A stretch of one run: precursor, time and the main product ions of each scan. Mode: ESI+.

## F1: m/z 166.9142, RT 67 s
**very strong (60-100%)** 147.0190; 165.0243
**medium (5-25%)** 119.0161; 122.8608; 143.9553

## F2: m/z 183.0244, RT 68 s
**very strong (60-100%)** 162.9653
**strong (25-60%)** 122.9906; 124.9530; 141.9105; 163.9398; 165.1186
**medium (5-25%)** 105.0137; 110.8967; 121.0855; 138.9906; 152.9900; 158.9281; 159.9903; 167.0818

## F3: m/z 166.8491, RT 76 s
**very strong (60-100%)** 137.0220; 147.0531
**strong (25-60%)** 119.0203; 123.0840; 164.8975

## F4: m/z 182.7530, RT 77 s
**very strong (60-100%)** 163.0595
**strong (25-60%)** 164.0085
**medium (5-25%)** 109.1420; 113.0533; 135.1151; 137.0712; 142.8664; 159.8486; 164.9340; 165.9284; 170.0459
**weak (0-5%)** 139.8333

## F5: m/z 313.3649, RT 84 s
**very strong (60-100%)** 109.1004; 123.1399; 257.2918; 277.2069; 295.1038
**strong (25-60%)** 137.1493; 237.1487; 267.9055; 288.7409; 290.0461; 293.0783; 294.1150; 296.0121; 298.0764

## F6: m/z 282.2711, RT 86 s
**very strong (60-100%)** 247.2079; 263.1840; 265.1869
**strong (25-60%)** 149.1684; 163.1534; 180.0222; 205.0536; 248.1702; 249.0402
**medium (5-25%)** 151.0549; 165.0471; 177.1549; 180.9852; 245.2104

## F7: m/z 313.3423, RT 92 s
**very strong (60-100%)** 257.2701; 295.2151
**strong (25-60%)** 101.0143; 109.0714; 123.1108; 135.1142; 280.0486; 290.8514; 293.0249; 293.8067; 294.7031; 298.0998; 309.1081
**medium (5-25%)** 254.0081

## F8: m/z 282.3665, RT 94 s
**very strong (60-100%)** 247.1776; 263.1590; 265.1982
**strong (25-60%)** 135.0609; 149.0909; 163.1244; 205.0968; 245.1223; 249.0368
**medium (5-25%)** 111.1072; 180.0392; 181.0992; 246.1794; 266.1600

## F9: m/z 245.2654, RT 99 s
**very strong (60-100%)** 183.0351; 217.0101
**strong (25-60%)** 161.1468; 203.8654; 225.8979; 227.1323
**medium (5-25%)** 143.0220; 159.0287; 175.2092; 184.0219; 184.8589; 203.1162; 208.1784; 211.1468

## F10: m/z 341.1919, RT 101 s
**very strong (60-100%)** 265.2386; 282.2897; 321.1245; 322.1787; 325.2095; 339.0474
**strong (25-60%)** 285.2628; 304.2817; 312.1921; 313.1449; 323.1911; 324.1233; 324.7855; 329.0290

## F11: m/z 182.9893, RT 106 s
**very strong (60-100%)** 163.0468
**medium (5-25%)** 107.1091; 111.0470; 122.9384; 135.1550; 138.0523; 139.1718; 141.9488; 159.9902; 161.8677; 165.1475; 178.7926
**weak (0-5%)** 164.9588

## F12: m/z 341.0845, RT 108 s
**very strong (60-100%)** 109.1431; 265.2216; 319.1708; 322.1837; 323.1655
**strong (25-60%)** 156.9890; 208.8412; 246.1484; 282.1116; 283.2383; 310.0807; 314.0208; 317.0064; 332.8351

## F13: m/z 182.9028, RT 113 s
**very strong (60-100%)** 163.0529
**medium (5-25%)** 159.8435; 163.9395; 165.1185
**weak (0-5%)** 161.9595

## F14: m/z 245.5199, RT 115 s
**very strong (60-100%)** 120.0554; 217.0545
**strong (25-60%)** 189.0249
**medium (5-25%)** 121.1188; 137.9868; 153.9764; 173.8839; 177.0843; 184.9861; 186.9807; 203.8390; 212.0209; 226.9505; 235.0458

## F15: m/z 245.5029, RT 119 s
**very strong (60-100%)** 120.0560; 217.1006
**strong (25-60%)** 211.8910
**medium (5-25%)** 163.0973; 168.9593; 173.8968; 175.1400; 179.0533; 203.1849; 205.2093; 212.1150; 225.9954; 227.0496; 233.8374

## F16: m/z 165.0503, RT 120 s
**very strong (60-100%)** 147.0073
**strong (25-60%)** 109.1465; 135.1463; 144.9586; 153.1159; 162.9593
**medium (5-25%)** 117.0531

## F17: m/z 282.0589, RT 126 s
**very strong (60-100%)** 180.0020; 247.1839; 263.1260; 265.2625
**strong (25-60%)** 137.0139; 163.1192; 165.0718; 245.1503; 249.0039
**medium (5-25%)** 135.0670; 177.0624; 246.1548; 248.2600; 264.1996

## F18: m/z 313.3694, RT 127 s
**very strong (60-100%)** 109.1432; 123.0845; 137.0874; 219.2779; 257.1686; 294.0587; 296.1998
**strong (25-60%)** 172.9362; 239.0987; 253.1464; 280.1226; 294.9003; 297.0104; 310.3669

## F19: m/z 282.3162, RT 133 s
**very strong (60-100%)** 247.2404; 263.1296; 265.2356
**strong (25-60%)** 248.2662; 249.0473; 264.0496
**medium (5-25%)** 142.1061; 177.0662; 180.0763; 195.0218; 220.1088; 221.0915; 245.1273; 266.2125

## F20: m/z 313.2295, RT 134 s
**very strong (60-100%)** 110.9739; 123.0386; 257.1381; 293.1928; 294.1669; 295.0610; 297.0185
**strong (25-60%)** 117.9862; 137.0830; 148.8658; 282.1491; 290.3181; 296.2626; 313.2314

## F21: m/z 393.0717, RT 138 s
**very strong (60-100%)** 268.0856
**strong (25-60%)** 148.9976; 269.0935
**medium (5-25%)** 134.1257; 166.9956; 260.9847; 267.1271; 278.9304; 322.1701; 348.0125; 370.8391; 373.9106; 374.8668; 377.1768

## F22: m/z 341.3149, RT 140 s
**very strong (60-100%)** 312.1520; 322.1987; 323.2243
**strong (25-60%)** 109.0921; 164.0842; 179.1219; 193.1467; 267.1485; 282.2402; 307.1561; 313.0850; 321.0302; 321.2531; 325.0230

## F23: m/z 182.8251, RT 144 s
**very strong (60-100%)** 163.0609
**medium (5-25%)** 121.0939; 135.1155; 141.0811; 159.9235; 163.9530

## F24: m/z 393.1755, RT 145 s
**very strong (60-100%)** 268.1460; 376.2599
**strong (25-60%)** 148.9824; 267.1287; 269.1289; 279.0646; 335.1776; 375.1216
**medium (5-25%)** 134.1135; 213.0717; 280.9771; 322.2663; 332.9849; 373.9700

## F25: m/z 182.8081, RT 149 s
**very strong (60-100%)** 163.0664
**strong (25-60%)** 125.0217; 135.9309; 163.8258
**medium (5-25%)** 117.0531; 132.9487; 137.8656; 139.0044; 164.8965
**weak (0-5%)** 112.1053; 153.0835

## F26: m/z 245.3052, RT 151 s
**very strong (60-100%)** 120.0733
**strong (25-60%)** 183.0844; 217.1376
**medium (5-25%)** 134.9595; 175.1265; 184.0555; 185.0033; 187.0509; 197.1974; 212.0379; 224.9803; 225.9164; 227.0718; 227.8772

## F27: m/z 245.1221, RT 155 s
**very strong (60-100%)** 120.0350; 183.1035
**strong (25-60%)** 217.0695
**medium (5-25%)** 102.0772; 119.0507; 165.0583; 175.1188; 179.0844; 186.2127; 189.1435; 194.1160; 225.0163; 228.0727; 228.9400

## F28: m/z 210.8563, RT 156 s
**very strong (60-100%)** 191.1494
**strong (25-60%)** 206.9282
**medium (5-25%)** 123.0448; 135.1780; 141.1778; 145.0310; 146.9278; 151.1108; 163.1154; 181.1783; 192.9303; 193.1554; 204.9907; 208.8651

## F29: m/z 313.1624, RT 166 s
**very strong (60-100%)** 123.1518; 185.0675; 233.9627; 250.9340; 257.1140; 257.7715; 271.9668; 272.1270; 275.9761; 280.2414; 293.2118; 293.9547; 294.2449; 296.3230

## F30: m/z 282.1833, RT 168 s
**very strong (60-100%)** 263.1678; 265.2255
**strong (25-60%)** 180.0381; 247.1921; 264.2162
**medium (5-25%)** 121.1116; 125.0621; 139.0942; 151.0683; 153.1705; 163.0584; 205.0023; 245.0661; 261.9390

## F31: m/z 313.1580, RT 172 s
**very strong (60-100%)** 277.0310; 281.0736; 293.2559; 294.1320; 295.2124; 296.0306
**strong (25-60%)** 109.1362; 133.0115; 137.0824; 257.2362; 264.9153; 269.0299; 290.8407; 293.8912

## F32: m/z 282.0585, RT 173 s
**very strong (60-100%)** 247.1634; 263.1494; 265.1940
**strong (25-60%)** 180.0592; 205.0620; 249.0931
**medium (5-25%)** 109.1255; 121.0432; 147.0102; 163.1963; 177.0530; 245.1879; 262.1846; 264.0740

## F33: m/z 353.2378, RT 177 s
**very strong (60-100%)** 334.1271
**strong (25-60%)** 307.1038
**medium (5-25%)** 155.0077; 229.0849; 285.1468; 307.8042; 314.8344; 316.8596; 317.8953; 329.9280; 334.8572; 335.1386; 335.9493; 337.0986

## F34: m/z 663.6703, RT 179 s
**very strong (60-100%)** 551.2877; 607.3245
**strong (25-60%)** 495.1646; 496.2423; 552.2625; 608.2480
**medium (5-25%)** 549.2625; 552.4056; 553.2457; 586.2014; 599.9619; 625.8293; 626.9884; 628.8599

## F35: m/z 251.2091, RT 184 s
**very strong (60-100%)** 233.0572
**strong (25-60%)** 148.9940; 181.1468; 203.0444; 221.1005; 230.9890; 231.9863
**medium (5-25%)** 150.0529; 190.9612; 193.0859; 205.9466; 219.0039; 226.8927; 242.0218

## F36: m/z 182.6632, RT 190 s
**very strong (60-100%)** 109.0552
**medium (5-25%)** 136.9745; 139.0748; 162.8750; 163.0602; 164.0545

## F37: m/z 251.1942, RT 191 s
**very strong (60-100%)** 221.0318; 233.0290
**strong (25-60%)** 120.9852; 202.9882; 231.0065
**medium (5-25%)** 131.0551; 137.0660; 149.0244; 164.9904; 190.0839; 193.1197; 226.7722; 231.8663; 235.9751

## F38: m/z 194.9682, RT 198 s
**very strong (60-100%)** 175.0742; 177.0280
**strong (25-60%)** 116.8999; 117.0819; 146.8659
**medium (5-25%)** 133.0509; 135.0520; 148.1430; 148.9588; 150.0154; 163.0832; 166.0516; 176.0844; 185.1188

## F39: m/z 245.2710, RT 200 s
**very strong (60-100%)** 217.0544
**strong (25-60%)** 120.0801; 182.9965; 197.0013; 226.9864
**medium (5-25%)** 148.0531; 159.0464; 172.0122; 179.0844; 183.9853; 202.9906; 209.1227; 226.0455; 234.1469

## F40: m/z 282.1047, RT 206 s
**very strong (60-100%)** 247.1695; 265.1635
**strong (25-60%)** 180.0243; 263.1616
**medium (5-25%)** 121.1398; 135.0451; 149.0652; 163.1683; 191.1451; 205.1563; 221.0336; 245.1207; 249.0624; 264.1517

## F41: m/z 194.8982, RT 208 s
**very strong (60-100%)** 134.9551; 174.8908; 175.0773; 176.9058; 183.1780
**strong (25-60%)** 117.0051; 125.9956; 136.0844; 147.1779; 177.1716
**medium (5-25%)** 125.0845; 145.0529; 164.9592; 176.2098

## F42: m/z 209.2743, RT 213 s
**very strong (60-100%)** 134.9782; 189.0097
**strong (25-60%)** 147.0879; 152.0220; 163.0206; 166.8657; 178.9904; 190.0973; 191.0293
**medium (5-25%)** 125.0216; 126.9946; 151.1495; 165.0844; 181.0215

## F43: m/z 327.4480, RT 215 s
**very strong (60-100%)** 133.0369
**strong (25-60%)** 239.1577; 250.0369; 283.1140; 309.1878
**medium (5-25%)** 176.9861; 191.0456; 191.9438; 221.0591; 251.0742; 266.0504; 308.0285; 309.9749; 311.0054

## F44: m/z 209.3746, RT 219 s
**very strong (60-100%)** 135.0840; 181.0960
**medium (5-25%)** 124.0496; 147.1782; 148.1154; 149.0481; 152.0100; 153.0812; 160.0233; 165.1044; 178.0983; 186.9306; 189.0927; 190.0701

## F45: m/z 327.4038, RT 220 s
**very strong (60-100%)** 133.0788
**strong (25-60%)** 177.0704; 307.9663; 309.0530; 309.9918
**medium (5-25%)** 134.9919; 237.7833; 247.9381; 250.9311; 282.9124; 283.1591; 290.9694; 308.3010; 312.0025

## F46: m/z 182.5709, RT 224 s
**very strong (60-100%)** 162.0224
**strong (25-60%)** 112.0796; 153.1118; 163.0774
**medium (5-25%)** 107.9615; 113.0948; 121.0397; 138.0750
**weak (0-5%)** 150.9904

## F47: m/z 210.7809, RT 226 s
**very strong (60-100%)** 181.0947
**medium (5-25%)** 125.0008; 153.1118; 182.0397; 183.0765; 191.0214; 191.8656; 193.0522

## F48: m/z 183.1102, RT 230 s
**very strong (60-100%)** 163.1651
**strong (25-60%)** 164.0265; 165.0269
**medium (5-25%)** 111.0214; 123.1375; 125.0207; 135.0639; 137.1780; 139.0821; 147.0512; 151.1469; 153.1152; 155.1155; 180.9280

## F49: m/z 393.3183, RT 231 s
**very strong (60-100%)** 300.0815
**strong (25-60%)** 268.1270; 375.1024
**medium (5-25%)** 148.9425; 216.0308; 269.1551; 279.0361; 301.1997; 333.1749; 334.0922; 343.0462; 361.0759; 362.0171; 376.0549

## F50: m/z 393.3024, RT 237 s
**very strong (60-100%)** 268.1264; 269.1490; 300.0333; 375.1211
**strong (25-60%)** 134.1170; 148.9819; 251.1096; 267.1580; 278.9763; 302.2127; 351.0590; 357.8537; 374.0256; 376.2243

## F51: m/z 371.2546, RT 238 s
**very strong (60-100%)** 133.0659
**strong (25-60%)** 177.0938; 283.2079; 307.0281; 327.1965; 352.1577; 353.0770
**medium (5-25%)** 255.2530; 284.9232; 325.9040; 333.9517; 334.9962; 351.2214; 354.1016

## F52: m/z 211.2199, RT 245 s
**very strong (60-100%)** 181.0891
**strong (25-60%)** 100.9280; 169.0977; 179.0745; 180.8861; 183.0563; 191.1780; 192.9330; 193.0736; 207.0845
**medium (5-25%)** 109.9905; 151.0659; 167.0628; 175.1449

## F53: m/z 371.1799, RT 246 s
**very strong (60-100%)** 129.0025; 236.0383; 258.3148; 297.9958; 307.0127; 310.0552; 327.9070; 353.0510; 355.1175
**strong (25-60%)** 178.0708; 323.0979; 327.2163; 352.0270; 353.3173

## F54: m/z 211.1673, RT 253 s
**very strong (60-100%)** 191.0222
**strong (25-60%)** 167.0509
**medium (5-25%)** 133.1411; 138.1195; 141.1545; 150.0530; 151.0969; 153.1311; 155.1706; 181.1140; 183.1341; 192.0641; 193.1000; 195.1154

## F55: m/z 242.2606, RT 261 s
**very strong (60-100%)** 224.1010
**strong (25-60%)** 154.0788
**medium (5-25%)** 107.1256; 121.0520; 122.1035; 123.1405; 125.1270; 137.1374; 140.0984; 163.0822; 181.0976; 205.0207; 222.1202; 223.0437

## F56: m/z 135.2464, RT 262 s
**very strong (60-100%)** 115.9593
**strong (25-60%)** 117.1153

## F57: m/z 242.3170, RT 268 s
**very strong (60-100%)** 224.1449
**strong (25-60%)** 109.1299
**medium (5-25%)** 121.0393; 125.0503; 135.0985; 137.0216; 140.0821; 141.0607; 151.1469; 153.9787; 163.0771; 181.2243; 190.9907; 223.0173

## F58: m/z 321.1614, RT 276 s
**very strong (60-100%)** 303.1003
**strong (25-60%)** 285.0670
**medium (5-25%)** 259.1428; 286.1268; 301.1164; 304.0829
**weak (0-5%)** 245.0613; 283.0874

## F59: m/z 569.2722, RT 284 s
**very strong (60-100%)** 400.0213
**strong (25-60%)** 401.0513; 504.9114; 506.0073; 506.9399; 507.9556; 514.1384; 532.0687; 533.0317; 534.0367; 549.8613; 550.2542; 550.9757; 552.0933

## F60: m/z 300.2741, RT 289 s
**very strong (60-100%)** 184.1209
**strong (25-60%)** 282.1335
**medium (5-25%)** 123.0808; 166.1019; 167.0929; 185.0907; 224.1124
**weak (0-5%)** 140.0806; 179.1644; 240.0932

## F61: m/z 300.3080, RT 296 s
**very strong (60-100%)** 184.0917
**medium (5-25%)** 123.0444; 161.1346; 166.2013; 167.0953; 183.0048; 185.1080; 224.2021; 240.1906; 268.1688; 282.1789
**weak (0-5%)** 140.0890; 152.1112; 179.1895

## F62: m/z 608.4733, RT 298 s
**very strong (60-100%)** 591.1834
**medium (5-25%)** 366.0619; 385.1439; 488.1775; 492.9651; 544.9888; 546.8675; 548.8190; 570.8117; 571.1211; 571.9034; 573.1865; 589.9076; 592.2205

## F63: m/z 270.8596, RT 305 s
**very strong (60-100%)** 211.0642; 243.1333; 251.0829
**strong (25-60%)** 183.0515; 199.0546; 223.0738; 225.0504; 227.1262; 253.0633
**medium (5-25%)** 155.0902; 197.0939; 201.0683; 241.1253; 252.0977

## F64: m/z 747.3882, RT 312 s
**very strong (60-100%)** 385.1516
**strong (25-60%)** 682.8628; 684.8290
**medium (5-25%)** 386.1527; 513.8461; 618.8680; 620.7413; 683.8267; 708.9929; 709.7707; 710.8670; 745.3613
**weak (0-5%)** 448.4506; 584.4187

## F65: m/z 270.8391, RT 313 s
**very strong (60-100%)** 211.0701; 251.1179; 252.0961
**strong (25-60%)** 223.1043; 225.0323; 227.0650; 243.0463; 253.0744
**medium (5-25%)** 153.1318; 183.1134; 199.0089; 209.0703; 235.1028; 241.1038

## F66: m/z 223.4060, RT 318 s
**very strong (60-100%)** 205.0282
**medium (5-25%)** 147.0530; 177.0428; 179.0783; 181.0583; 190.9868
**weak (0-5%)** 151.0935; 173.0194

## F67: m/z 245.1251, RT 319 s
**very strong (60-100%)** 225.0674
**strong (25-60%)** 183.1042; 207.0523; 217.0624; 227.0401
**medium (5-25%)** 120.0105; 168.9641; 185.8688; 189.0913; 198.8391; 199.0466; 201.0778; 202.9642; 226.1261

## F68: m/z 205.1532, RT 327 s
**very strong (60-100%)** 121.0314; 151.1069; 163.0970
**strong (25-60%)** 105.0193; 130.9726; 144.0331; 149.0047; 159.0306; 175.1210; 177.0033
**medium (5-25%)** 109.0661; 145.8656; 157.0495; 177.1580

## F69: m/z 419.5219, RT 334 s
**very strong (60-100%)** 401.1408; 403.1347
**strong (25-60%)** 402.1674
**medium (5-25%)** 277.1438; 291.1548; 317.1187; 371.1902; 373.2046; 375.0818; 383.1569; 384.2241; 387.1021; 389.2180; 400.1818

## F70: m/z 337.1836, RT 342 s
**very strong (60-100%)** 291.0627; 319.0464
**medium (5-25%)** 251.1371; 263.1084; 273.0100; 292.0605; 320.0896

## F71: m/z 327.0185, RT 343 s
**very strong (60-100%)** 309.1372
**strong (25-60%)** 249.0601; 253.0777; 291.1264; 307.0947
**medium (5-25%)** 187.1432; 199.1608; 221.0999; 239.0522; 263.1198; 265.0432; 267.1374; 281.1769; 299.1617

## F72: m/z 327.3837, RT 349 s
**very strong (60-100%)** 187.1387; 309.1271
**strong (25-60%)** 291.1228
**medium (5-25%)** 145.0991; 213.1744; 249.1164; 251.1030; 253.1379; 263.1042; 267.0929; 271.0784; 281.1101; 292.1530; 310.0970

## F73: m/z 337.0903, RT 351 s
**very strong (60-100%)** 291.0405; 317.1137; 319.0349
**strong (25-60%)** 195.0207; 205.0119; 285.0808
**medium (5-25%)** 180.0049; 196.0541; 235.9997; 272.9952; 273.2470; 303.0966; 318.1450; 320.1266

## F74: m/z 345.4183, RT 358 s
**very strong (60-100%)** 327.1448
**strong (25-60%)** 309.1533
**medium (5-25%)** 145.0852; 159.1316; 215.1314; 243.1329; 287.1340; 289.0990; 299.1854; 310.1819; 328.1270
**weak (0-5%)** 173.1322; 259.1025; 271.1305

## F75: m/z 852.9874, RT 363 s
**very strong (60-100%)** 706.4182
**strong (25-60%)** 707.3814
**medium (5-25%)** 398.3560; 399.3233; 708.3946
**weak (0-5%)** 560.3316

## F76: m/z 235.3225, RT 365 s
**very strong (60-100%)** 139.0248
**strong (25-60%)** 205.0013
**medium (5-25%)** 139.9849; 175.1596; 189.0554; 191.0811; 215.0626; 217.0678
**weak (0-5%)** 145.0262

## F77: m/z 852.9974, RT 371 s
**very strong (60-100%)** 706.4187
**strong (25-60%)** 707.4135
**medium (5-25%)** 398.2949; 399.3062; 708.3080
**weak (0-5%)** 708.4973

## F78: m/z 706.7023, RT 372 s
**very strong (60-100%)** 560.3486
**strong (25-60%)** 398.3153; 561.3292
**medium (5-25%)** 399.2104; 399.4170; 562.3696

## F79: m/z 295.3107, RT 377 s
**very strong (60-100%)** 277.0671
**strong (25-60%)** 179.0194
**medium (5-25%)** 223.0180; 275.1743; 278.1285
**weak (0-5%)** 181.0237; 238.0827

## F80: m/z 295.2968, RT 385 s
**very strong (60-100%)** 277.0778
**strong (25-60%)** 181.0973
**medium (5-25%)** 178.9883; 223.0192; 238.0218; 262.9910; 275.1050; 284.1156
**weak (0-5%)** 251.0326

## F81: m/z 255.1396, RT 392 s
**very strong (60-100%)** 183.0697
**medium (5-25%)** 137.0526; 181.0183; 193.0850; 221.0306; 235.0830
**weak (0-5%)** 123.1189

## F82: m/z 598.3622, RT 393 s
**very strong (60-100%)** 580.1096
**strong (25-60%)** 465.0539; 483.0761; 579.2901; 581.0740
**medium (5-25%)** 441.9977; 464.1921; 535.1978; 539.1929; 561.0735; 562.0591; 563.1393; 578.2677; 578.9483

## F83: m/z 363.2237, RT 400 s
**very strong (60-100%)** 345.1367
**strong (25-60%)** 327.1613
**medium (5-25%)** 147.1258; 149.0965; 161.0892; 163.0150; 175.1176; 187.0814; 193.1180; 269.0884; 287.1199; 305.1029; 309.1019; 328.1816

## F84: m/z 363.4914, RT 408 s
**very strong (60-100%)** 345.1445; 347.1580
**strong (25-60%)** 311.1676; 327.1599; 329.1364
**medium (5-25%)** 177.1112; 187.1361; 203.0631; 269.1023; 287.0660; 293.1202; 309.1208; 344.2006; 346.1724

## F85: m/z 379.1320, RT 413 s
**very strong (60-100%)** 361.1307
**strong (25-60%)** 201.0746; 215.0984; 219.0845; 297.1306; 325.1143; 343.1466; 359.1747
**medium (5-25%)** 161.0665; 229.1129; 307.1053; 315.1501; 344.1342; 362.1064

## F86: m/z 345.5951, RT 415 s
**very strong (60-100%)** 327.1784
**strong (25-60%)** 187.1114; 201.0954; 309.1240
**medium (5-25%)** 145.0725; 173.0997; 213.1145; 269.0984; 287.0785; 289.0521; 291.1158; 308.1365; 326.1525; 328.2065

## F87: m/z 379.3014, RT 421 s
**very strong (60-100%)** 359.1649; 361.1404
**strong (25-60%)** 343.1346; 360.2180
**medium (5-25%)** 201.0372; 205.1342; 293.1521; 307.0951; 309.1339; 321.2596; 327.1536; 328.1423; 341.1104; 362.1305

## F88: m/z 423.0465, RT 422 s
**very strong (60-100%)** 403.1793; 405.2021
**strong (25-60%)** 387.2194; 404.2263
**medium (5-25%)** 124.0984; 263.1114; 265.1045; 281.1017; 283.1840; 299.1501; 307.1940; 351.1972; 353.2027; 406.2005

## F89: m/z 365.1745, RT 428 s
**very strong (60-100%)** 329.1492; 347.1615
**strong (25-60%)** 141.0566; 168.9935; 177.1310; 211.0007; 293.1758; 311.1225
**medium (5-25%)** 187.1415; 209.1313; 305.1352; 330.1786; 345.1403; 348.1895

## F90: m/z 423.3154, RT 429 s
**very strong (60-100%)** 405.2266
**strong (25-60%)** 406.1744
**medium (5-25%)** 289.1446; 293.0972; 317.1528; 335.1452; 353.2037; 363.1779; 377.2363; 387.1244; 393.2516; 395.2094; 403.2185; 404.1956

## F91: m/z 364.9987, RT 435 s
**very strong (60-100%)** 345.1505; 347.1527
**medium (5-25%)** 145.0599; 147.1414; 169.0092; 177.1351; 187.0802; 273.1490; 287.1276; 311.1700; 327.1424; 329.2045; 342.7244; 346.1371

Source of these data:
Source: Fungi
Mass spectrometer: amaZon X
Preparation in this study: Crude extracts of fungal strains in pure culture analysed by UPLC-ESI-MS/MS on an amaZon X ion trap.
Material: crude extract of pure fungal culture
Setting: root endosphere isolate
Method: UPLC-ESI-MS/MS, amaZon X
Data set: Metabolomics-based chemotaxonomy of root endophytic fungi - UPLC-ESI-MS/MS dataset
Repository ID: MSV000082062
